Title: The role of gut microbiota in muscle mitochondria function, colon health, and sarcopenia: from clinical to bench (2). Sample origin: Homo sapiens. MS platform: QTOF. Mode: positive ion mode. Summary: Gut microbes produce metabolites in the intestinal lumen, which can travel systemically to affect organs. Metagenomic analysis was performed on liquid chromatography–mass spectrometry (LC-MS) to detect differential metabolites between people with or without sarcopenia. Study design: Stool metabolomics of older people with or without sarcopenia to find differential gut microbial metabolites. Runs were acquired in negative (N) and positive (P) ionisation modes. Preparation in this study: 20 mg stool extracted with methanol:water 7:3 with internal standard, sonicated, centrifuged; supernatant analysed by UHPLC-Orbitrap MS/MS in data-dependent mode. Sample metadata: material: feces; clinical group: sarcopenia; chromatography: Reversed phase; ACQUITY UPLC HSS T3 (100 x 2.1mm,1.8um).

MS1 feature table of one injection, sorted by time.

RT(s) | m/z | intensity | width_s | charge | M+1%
240 | 196.032 | 3.3e2 | 3 | - | -
240 | 593.296 | 3.2e2 | 4 | - | -
240 | 258.171 | 2.9e2 | 6 | - | -
241 | 542.807 | 9.9e2 | 4 | 2 | 65
241 | 192.102 | 6.0e2 | 6 | - | -
241 | 270.171 | 5.6e2 | 2 | - | -
241 | 95.085 | 4.8e2 | 58 | - | -
241 | 183.138 | 3.9e2 | 28 | - | -
241 | 280.152 | 3.5e2 | 2 | - | -
241 | 242.211 | 1.3e3 | 4 | - | -
241 | 310.162 | 6.9e2 | 3 | - | -
241 | 297.168 | 6.8e2 | 14 | - | -
241 | 824.480 | 5.8e2 | 2 | - | -
241 | 302.138 | 5.5e2 | 2 | - | -
241 | 288.180 | 4.4e2 | 2 | - | -
241 | 299.145 | 2.4e2 | 4 | - | -
242 | 273.167 | 6.8e2 | 6 | - | -
242 | 255.159 | 5.8e2 | 40 | - | -
242 | 199.133 | 4.8e2 | 34 | - | -
242 | 411.234 | 4.6e2 | 2 | - | -
242 | 195.063 | 4.1e2 | 2 | - | -
242 | 214.987 | 3.2e2 | 3 | - | -
242 | 279.158 | 5.4e2 | 51 | - | -
242 | 347.106 | 4.4e2 | 2 | - | -
243 | 349.248 | 5.7e2 | 3 | - | -
243 | 94.041 | 4.7e2 | 145 | - | -
243 | 306.133 | 1.0e3 | 3 | - | -
243 | 328.115 | 1.0e3 | 3 | - | -
243 | 292.154 | 6.9e2 | 2 | - | -
243 | 100.077 | 4.1e2 | 4 | - | -
243 | 314.135 | 3.0e2 | 2 | - | -
243 | 572.808 | 2.9e2 | 2 | - | -
244 | 396.216 | 1.4e3 | 3 | 1 | 27
244 | 784.487 | 1.0e3 | 2 | - | -
244 | 134.060 | 5.0e2 | 3 | - | -
244 | 307.108 | 4.6e2 | 2 | - | -
244 | 401.263 | 4.0e2 | 2 | - | -
244 | 77.039 | 3.4e2 | 4 | - | -
244 | 97.065 | 3.0e2 | 7 | - | -
244 | 176.070 | 9.4e2 | 3 | - | -
244 | 291.113 | 8.4e2 | 3 | - | -
244 | 244.028 | 8.3e2 | 4 | - | -
244 | 349.118 | 6.2e2 | 3 | - | -
244 | 333.123 | 5.4e2 | 2 | - | -
244 | 567.299 | 4.8e2 | 3 | - | -
244 | 275.118 | 3.5e2 | 3 | - | -
244 | 304.049 | 3.5e2 | 2 | - | -
244 | 208.061 | 2.9e2 | 2 | - | -
245 | 222.076 | 1.4e3 | 4 | - | -
245 | 206.081 | 6.2e2 | 3 | - | -
245 | 91.055 | 4.4e2 | 31 | - | -
245 | 367.186 | 3.5e2 | 5 | - | -
245 | 158.060 | 3.4e2 | 2 | - | -
245 | 79.055 | 3.2e2 | 7 | - | -
245 | 392.252 | 3.0e2 | 2 | - | -
245 | 124.077 | 3.8e2 | 5 | - | -
246 | 338.178 | 7.4e2 | 5 | - | -
247 | 589.310 | 5.4e2 | 4 | - | -
247 | 227.113 | 5.0e2 | 2 | - | -
247 | 239.163 | 4.7e2 | 33 | - | -
247 | 343.166 | 3.7e2 | 3 | - | -
247 | 353.157 | 2.6e2 | 3 | - | -
247 | 109.101 | 6.1e2 | 3 | - | -
247 | 594.821 | 3.9e2 | 2 | - | -
248 | 828.513 | 6.3e2 | 2 | - | -
248 | 375.130 | 1.3e3 | 6 | 1 | 30
248 | 695.324 | 6.5e2 | 4 | - | -
248 | 339.179 | 4.6e2 | 53 | - | -
248 | 423.275 | 3.8e2 | 2 | - | -
248 | 305.150 | 3.5e2 | 3 | - | -
248 | 253.105 | 3.1e2 | 2 | - | -
248 | 365.194 | 2.4e2 | 3 | - | -
249 | 295.152 | 8.6e2 | 39 | - | -
249 | 136.075 | 5.6e2 | 6 | - | -
249 | 183.084 | 5.5e2 | 3 | - | -
249 | 237.148 | 5.7e2 | 33 | - | -
250 | 611.325 | 6.0e2 | 5 | 2 | 88
250 | 85.065 | 3.7e2 | 7 | - | -
250 | 616.834 | 3.6e2 | 2 | - | -
250 | 313.161 | 2.4e2 | 3 | - | -
250 | 253.143 | 7.2e2 | 27 | - | -
250 | 409.159 | 6.6e2 | 2 | - | -
250 | 323.185 | 5.1e2 | 39 | - | -
250 | 102.969 | 3.8e2 | 27 | - | -
250 | 165.090 | 3.5e2 | 5 | - | -
250 | 348.143 | 3.4e2 | 2 | - | -
250 | 205.122 | 3.4e2 | 9 | - | -
251 | 81.033 | 3.4e2 | 5 | - | -
251 | 213.148 | 3.2e2 | 8 | - | -
251 | 309.131 | 2.9e2 | 4 | - | -
251 | 651.397 | 2.6e2 | 2 | - | -
251 | 99.980 | 5.0e2 | 35 | - | -
251 | 470.239 | 3.5e2 | 3 | - | -
251 | 197.153 | 2.8e2 | 5 | - | -
252 | 140.107 | 1.2e3 | 5 | - | -
252 | 445.288 | 4.8e2 | 2 | - | -
252 | 311.147 | 4.1e2 | 12 | - | -
252 | 638.846 | 4.1e2 | 3 | - | -
253 | 633.337 | 7.0e2 | 4 | 2 | 63
253 | 195.138 | 4.5e2 | 20 | - | -
253 | 199.133 | 3.8e2 | 6 | - | -
253 | 193.122 | 2.8e2 | 6 | - | -
253 | 299.146 | 2.8e2 | 4 | - | -
253 | 337.165 | 4.4e2 | 2 | - | -
253 | 175.028 | 3.4e2 | 8 | - | -
253 | 403.183 | 3.3e2 | 5 | - | -
253 | 141.040 | 3.0e2 | 5 | - | -
254 | 209.117 | 3.3e2 | 6 | - | -
254 | 262.981 | 3.1e2 | 3 | - | -
254 | 367.208 | 4.0e2 | 7 | - | -
255 | 366.206 | 5.3e2 | 4 | - | -
255 | 332.206 | 3.2e2 | 11 | - | -
255 | 355.173 | 2.9e2 | 3 | - | -
255 | 363.178 | 2.9e2 | 4 | - | -
255 | 655.350 | 5.7e2 | 4 | 2 | 70
255 | 635.306 | 5.1e2 | 6 | - | -
255 | 385.213 | 4.0e2 | 2 | - | -
256 | 353.170 | 1.0e3 | 3 | - | -
256 | 141.023 | 5.4e2 | 3 | - | -
256 | 660.859 | 3.8e2 | 2 | - | -
256 | 79.055 | 2.9e2 | 3 | - | -
256 | 219.138 | 2.8e2 | 6 | - | -
256 | 198.113 | 6.4e2 | 2 | - | -
256 | 187.064 | 5.0e2 | 36 | - | -
257 | 682.873 | 3.9e2 | 3 | - | -
257 | 130.159 | 3.5e2 | 13 | - | -
257 | 351.191 | 1.2e3 | 3 | - | -
257 | 319.163 | 4.7e2 | 3 | - | -
258 | 373.173 | 3.6e2 | 2 | - | -
258 | 394.258 | 3.3e2 | 2 | - | -
258 | 677.362 | 5.0e2 | 3 | - | -
259 | 336.166 | 7.1e2 | 2 | - | -
259 | 489.314 | 4.1e2 | 2 | - | -
259 | 365.193 | 2.8e2 | 5 | - | -
260 | 405.245 | 4.2e2 | 4 | - | -
260 | 699.375 | 3.9e2 | 2 | - | -
260 | 704.886 | 3.2e2 | 2 | - | -
261 | 305.149 | 3.9e2 | 2 | - | -
261 | 343.104 | 3.5e2 | 4 | - | -
261 | 145.018 | 3.4e2 | 4 | - | -
261 | 83.085 | 6.0e2 | 9 | - | -
261 | 101.096 | 5.4e2 | 7 | - | -
261 | 104.993 | 3.2e2 | 14 | - | -
262 | 264.075 | 5.5e2 | 7 | - | -
262 | 718.912 | 1.1e3 | 5 | 2 | 77
262 | 201.087 | 4.8e2 | 6 | - | -
262 | 55.054 | 4.7e2 | 8 | - | -
262 | 57.071 | 4.5e2 | 8 | - | -
262 | 511.326 | 4.5e2 | 2 | - | -
262 | 721.389 | 4.1e2 | 2 | - | -
262 | 245.123 | 3.5e2 | 4 | - | -
263 | 164.136 | 9.0e2 | 9 | - | -
263 | 164.071 | 8.0e2 | 2 | - | -
263 | 375.130 | 5.1e2 | 2 | - | -
263 | 187.120 | 3.5e2 | 5 | - | -
264 | 309.167 | 3.3e2 | 8 | - | -
264 | 470.262 | 3.3e2 | 2 | - | -
265 | 738.446 | 1.2e3 | 3 | 2 | 66
265 | 740.924 | 8.9e2 | 4 | 2 | 88
265 | 408.274 | 6.2e2 | 3 | - | -
265 | 341.280 | 3.7e2 | 2 | - | -
265 | 535.818 | 2.8e2 | 2 | - | -
265 | 302.986 | 5.0e2 | 2 | - | -
265 | 533.340 | 4.7e2 | 2 | - | -
265 | 383.203 | 2.7e2 | 5 | - | -
266 | 269.137 | 3.7e2 | 3 | - | -
266 | 609.325 | 6.8e2 | 5 | - | -
266 | 361.173 | 6.2e2 | 2 | - | -
267 | 762.937 | 6.5e2 | 4 | 2 | 95
267 | 113.060 | 3.2e2 | 7 | - | -
267 | 760.460 | 7.8e2 | 4 | 2 | 82
267 | 591.315 | 3.8e2 | 5 | - | -
267 | 130.159 | 3.4e2 | 8 | - | -
267 | 261.146 | 2.9e2 | 4 | - | -
267 | 159.992 | 2.7e2 | 4 | - | -
268 | 492.368 | 4.7e2 | 2 | - | -
268 | 267.120 | 3.0e2 | 3 | - | -
268 | 363.177 | 2.8e2 | 5 | - | -
268 | 782.472 | 4.9e2 | 8 | 2 | 82
269 | 275.109 | 1.3e3 | 3 | - | -
269 | 176.103 | 1.2e3 | 4 | - | -
269 | 163.093 | 8.3e2 | 3 | - | -
269 | 135.098 | 5.0e2 | 2 | - | -
269 | 784.951 | 4.1e2 | 7 | 2 | 97
269 | 147.098 | 3.2e2 | 2 | - | -
269 | 495.280 | 6.0e2 | 2 | - | -
269 | 282.138 | 6.0e2 | 4 | - | -
269 | 363.263 | 4.7e2 | 3 | - | -
269 | 162.087 | 4.2e2 | 2 | - | -
269 | 258.129 | 4.1e2 | 2 | - | -
270 | 304.121 | 5.0e2 | 4 | - | -
270 | 164.103 | 2.7e2 | 2 | - | -
271 | 210.113 | 1.3e3 | 8 | - | -
271 | 355.165 | 5.0e2 | 10 | - | -
271 | 225.149 | 4.7e2 | 6 | - | -
271 | 306.264 | 4.3e2 | 3 | - | -
271 | 309.167 | 3.3e2 | 5 | - | -
271 | 378.154 | 6.8e2 | 2 | - | -
271 | 337.162 | 4.5e2 | 14 | - | -
271 | 265.141 | 3.8e2 | 13 | - | -
271 | 104.993 | 3.3e2 | 9 | - | -
272 | 214.108 | 3.1e2 | 3 | - | -
272 | 262.981 | 3.1e2 | 10 | - | -
272 | 373.173 | 1.1e3 | 8 | - | -
272 | 241.144 | 4.2e2 | 9 | - | -
272 | 197.117 | 4.0e2 | 11 | - | -
272 | 113.060 | 3.7e2 | 10 | - | -
272 | 267.121 | 3.1e2 | 3 | - | -
273 | 367.209 | 8.5e2 | 6 | - | -
273 | 309.206 | 7.9e2 | 11 | - | -
273 | 323.184 | 4.0e2 | 16 | - | -
273 | 193.122 | 3.5e2 | 7 | - | -
273 | 339.178 | 3.5e2 | 3 | - | -
273 | 199.133 | 3.3e2 | 3 | - | -
273 | 227.127 | 4.6e2 | 15 | - | -
273 | 95.085 | 3.9e2 | 10 | - | -
273 | 277.141 | 3.8e2 | 32 | - | -
273 | 307.152 | 3.1e2 | 4 | - | -
273 | 196.097 | 2.9e2 | 3 | - | -
273 | 95.049 | 2.8e2 | 3 | - | -
274 | 407.181 | 9.2e2 | 2 | - | -
274 | 418.212 | 8.6e2 | 4 | - | -
274 | 213.148 | 4.1e2 | 9 | - | -
274 | 365.193 | 3.8e2 | 11 | - | -
274 | 291.195 | 3.6e2 | 3 | - | -
274 | 197.153 | 3.1e2 | 4 | - | -
274 | 159.993 | 3.0e2 | 4 | - | -
274 | 371.157 | 8.2e2 | 5 | - | -
274 | 332.206 | 3.9e2 | 13 | - | -
274 | 395.240 | 3.6e2 | 2 | - | -
274 | 239.126 | 3.6e2 | 7 | - | -
274 | 381.188 | 2.8e2 | 2 | - | -
274 | 237.109 | 2.7e2 | 4 | - | -
275 | 224.092 | 1.3e3 | 5 | - | -
275 | 267.158 | 4.1e2 | 10 | - | -
275 | 99.044 | 3.9e2 | 15 | - | -
275 | 374.290 | 3.8e2 | 6 | - | -
275 | 301.118 | 5.7e2 | 6 | - | -
275 | 317.149 | 4.7e2 | 5 | - | -
275 | 219.138 | 2.3e2 | 3 | - | -
276 | 257.010 | 4.9e2 | 3 | - | -
276 | 292.227 | 3.3e2 | 2 | - | -
276 | 216.033 | 8.4e2 | 3 | - | -
276 | 194.081 | 8.3e2 | 3 | - | -
276 | 349.175 | 6.7e2 | 5 | - | -
276 | 235.132 | 6.0e2 | 45 | - | -
276 | 349.198 | 4.1e2 | 18 | - | -
277 | 357.119 | 1.3e3 | 3 | - | -
277 | 766.497 | 9.5e2 | 2 | - | -
277 | 166.086 | 9.0e2 | 3 | - | -
277 | 151.096 | 8.9e2 | 4 | - | -
277 | 689.313 | 7.6e2 | 2 | - | -
277 | 235.027 | 6.3e2 | 3 | - | -
277 | 175.006 | 5.9e2 | 3 | - | -
277 | 133.086 | 4.6e2 | 3 | - | -
277 | 332.996 | 3.2e2 | 2 | - | -
277 | 343.162 | 7.9e2 | 3 | - | -
277 | 301.155 | 7.0e2 | 4 | - | -
277 | 245.115 | 5.0e2 | 3 | - | -
277 | 180.102 | 4.3e2 | 4 | - | -
277 | 224.186 | 4.0e2 | 3 | - | -
277 | 123.081 | 2.8e2 | 10 | - | -
278 | 325.153 | 5.1e2 | 3 | - | -
278 | 291.195 | 3.8e2 | 3 | - | -
278 | 339.179 | 3.8e2 | 2 | - | -
278 | 363.178 | 3.2e2 | 10 | - | -
279 | 319.129 | 5.3e2 | 2 | - | -
280 | 335.159 | 1.1e3 | 2 | - | -
280 | 303.134 | 1.3e3 | 3 | - | -
280 | 357.142 | 9.7e2 | 3 | - | -
280 | 408.165 | 6.9e2 | 2 | - | -
280 | 376.190 | 5.7e2 | 2 | - | -
281 | 589.300 | 5.5e2 | 4 | - | -
281 | 183.078 | 1.0e3 | 3 | - | -
281 | 205.060 | 1.0e3 | 3 | - | -
281 | 155.047 | 7.0e2 | 3 | - | -
282 | 635.280 | 4.4e2 | 6 | - | -
283 | 315.136 | 6.4e2 | 7 | - | -
284 | 267.121 | 3.6e2 | 3 | - | -
284 | 909.472 | 5.8e2 | 2 | - | -
285 | 357.117 | 5.9e2 | 2 | - | -
285 | 336.253 | 4.6e2 | 3 | - | -
285 | 301.154 | 4.0e2 | 2 | - | -
285 | 659.302 | 6.1e2 | 2 | - | -
285 | 596.346 | 6.0e2 | 7 | - | -
288 | 321.179 | 6.5e2 | 2 | - | -
288 | 321.144 | 5.3e2 | 2 | - | -
289 | 261.101 | 3.9e2 | 15 | - | -
290 | 422.289 | 3.5e2 | 4 | - | -
290 | 380.222 | 1.1e3 | 11 | 1 | 31
290 | 352.247 | 3.1e2 | 4 | - | -
291 | 643.308 | 7.5e2 | 6 | 1 | 42
291 | 155.975 | 3.5e2 | 8 | - | -
291 | 448.341 | 5.7e2 | 5 | - | -
292 | 99.980 | 4.7e2 | 12 | - | -
292 | 430.331 | 4.0e2 | 4 | - | -
293 | 173.961 | 3.8e2 | 15 | - | -
293 | 193.122 | 2.6e2 | 3 | - | -
294 | 335.195 | 7.6e2 | 2 | - | -
294 | 130.159 | 3.1e2 | 4 | - | -
295 | 389.202 | 4.4e2 | 2 | - | -
295 | 239.163 | 2.7e2 | 6 | - | -
296 | 232.094 | 1.2e3 | 3 | - | -
296 | 240.123 | 6.6e2 | 3 | - | -
296 | 665.352 | 5.9e2 | 2 | - | -
296 | 194.081 | 5.1e2 | 3 | - | -
297 | 255.065 | 1.3e3 | 3 | - | -
297 | 373.173 | 3.1e2 | 5 | - | -
298 | 351.191 | 8.2e2 | 5 | - | -
298 | 186.119 | 4.2e2 | 56 | - | -
298 | 277.140 | 3.5e2 | 2 | - | -
299 | 221.116 | 3.5e2 | 14 | - | -
300 | 448.341 | 8.2e2 | 4 | - | -
300 | 338.967 | 4.3e2 | 32 | - | -
300 | 334.236 | 3.9e2 | 3 | - | -
301 | 257.080 | 5.8e2 | 2 | - | -
301 | 223.132 | 3.1e2 | 7 | - | -
301 | 102.969 | 3.0e2 | 5 | - | -
301 | 339.178 | 2.9e2 | 10 | - | -
302 | 187.064 | 4.1e2 | 33 | - | -
303 | 396.271 | 8.6e2 | 3 | - | -
303 | 213.148 | 5.0e2 | 60 | - | -
303 | 353.148 | 4.0e2 | 3 | - | -
303 | 99.044 | 3.9e2 | 11 | - | -
303 | 195.137 | 8.3e2 | 46 | - | -
303 | 331.165 | 4.7e2 | 2 | - | -
304 | 329.149 | 3.4e2 | 2 | - | -
304 | 173.961 | 3.3e2 | 9 | - | -
304 | 349.198 | 6.0e2 | 19 | - | -
304 | 633.290 | 5.0e2 | 3 | - | -
304 | 181.122 | 4.6e2 | 40 | - | -
304 | 355.166 | 3.8e2 | 2 | - | -
304 | 193.122 | 3.4e2 | 19 | - | -
305 | 387.188 | 1.1e3 | 3 | - | -
305 | 589.302 | 4.2e2 | 9 | - | -
306 | 127.075 | 3.9e2 | 5 | - | -
306 | 235.131 | 6.3e2 | 46 | - | -
306 | 297.168 | 3.6e2 | 11 | - | -
306 | 293.136 | 3.2e2 | 14 | - | -
307 | 414.336 | 4.7e2 | 3 | - | -
307 | 432.346 | 3.9e2 | 2 | - | -
307 | 251.125 | 3.6e2 | 20 | - | -
307 | 545.311 | 3.5e2 | 4 | - | -
307 | 95.049 | 2.9e2 | 7 | - | -
307 | 265.141 | 5.1e2 | 47 | - | -
308 | 253.142 | 6.1e2 | 31 | - | -
308 | 291.196 | 3.1e2 | 7 | - | -
308 | 114.064 | 7.6e2 | 3 | - | -
308 | 309.167 | 3.7e2 | 36 | - | -
308 | 383.168 | 2.8e2 | 2 | - | -
309 | 162.031 | 1.4e3 | 4 | - | -
309 | 98.070 | 7.2e2 | 4 | - | -
309 | 345.050 | 6.7e2 | 3 | - | -
309 | 635.162 | 6.1e2 | 2 | - | -
309 | 242.129 | 5.4e2 | 2 | - | -
309 | 347.160 | 4.7e2 | 2 | - | -
309 | 146.071 | 4.2e2 | 3 | - | -
309 | 133.032 | 3.9e2 | 2 | - | -
310 | 259.097 | 9.0e2 | 3 | - | -
310 | 319.164 | 6.1e2 | 4 | - | -
310 | 331.165 | 5.2e2 | 3 | - | -
310 | 163.042 | 5.0e2 | 3 | - | -
310 | 563.353 | 3.8e2 | 28 | - | -
310 | 259.939 | 2.3e2 | 3 | - | -
310 | 295.152 | 4.4e2 | 62 | - | -
311 | 577.334 | 3.8e2 | 15 | - | -
311 | 393.274 | 3.6e2 | 4 | - | -
311 | 337.162 | 3.2e2 | 28 | - | -
311 | 401.337 | 9.7e2 | 3 | - | -
311 | 605.332 | 5.8e2 | 4 | - | -
311 | 107.966 | 2.6e2 | 5 | - | -
312 | 225.148 | 6.3e2 | 33 | - | -
312 | 355.165 | 4.8e2 | 3 | - | -
313 | 277.141 | 2.9e2 | 7 | - | -
314 | 113.060 | 4.1e2 | 43 | - | -
314 | 397.306 | 4.0e2 | 3 | - | -
315 | 353.150 | 6.5e2 | 3 | - | -
316 | 342.227 | 5.2e2 | 74 | - | -
316 | 127.076 | 4.9e2 | 29 | - | -
316 | 211.169 | 4.5e2 | 38 | - | -
316 | 212.165 | 4.2e2 | 2 | - | -
316 | 561.338 | 3.9e2 | 33 | - | -
316 | 339.178 | 3.6e2 | 14 | - | -
316 | 99.044 | 3.2e2 | 6 | - | -
317 | 240.987 | 3.4e2 | 7 | - | -
317 | 309.087 | 8.8e2 | 4 | - | -
317 | 251.163 | 5.6e2 | 58 | - | -
317 | 223.132 | 2.6e2 | 5 | - | -
318 | 141.090 | 2.7e2 | 6 | - | -
319 | 209.154 | 8.7e2 | 61 | - | -
319 | 267.157 | 5.3e2 | 81 | - | -
319 | 397.183 | 5.0e2 | 4 | - | -
319 | 300.217 | 3.5e2 | 7 | - | -
319 | 381.187 | 3.2e2 | 21 | - | -
320 | 496.308 | 9.5e2 | 3 | 1 | 27
320 | 210.113 | 7.4e2 | 2 | - | -
320 | 222.147 | 5.5e2 | 11 | - | -
320 | 363.178 | 3.1e2 | 22 | - | -
321 | 189.023 | 9.4e2 | 3 | - | -
321 | 200.164 | 7.4e2 | 12 | - | -
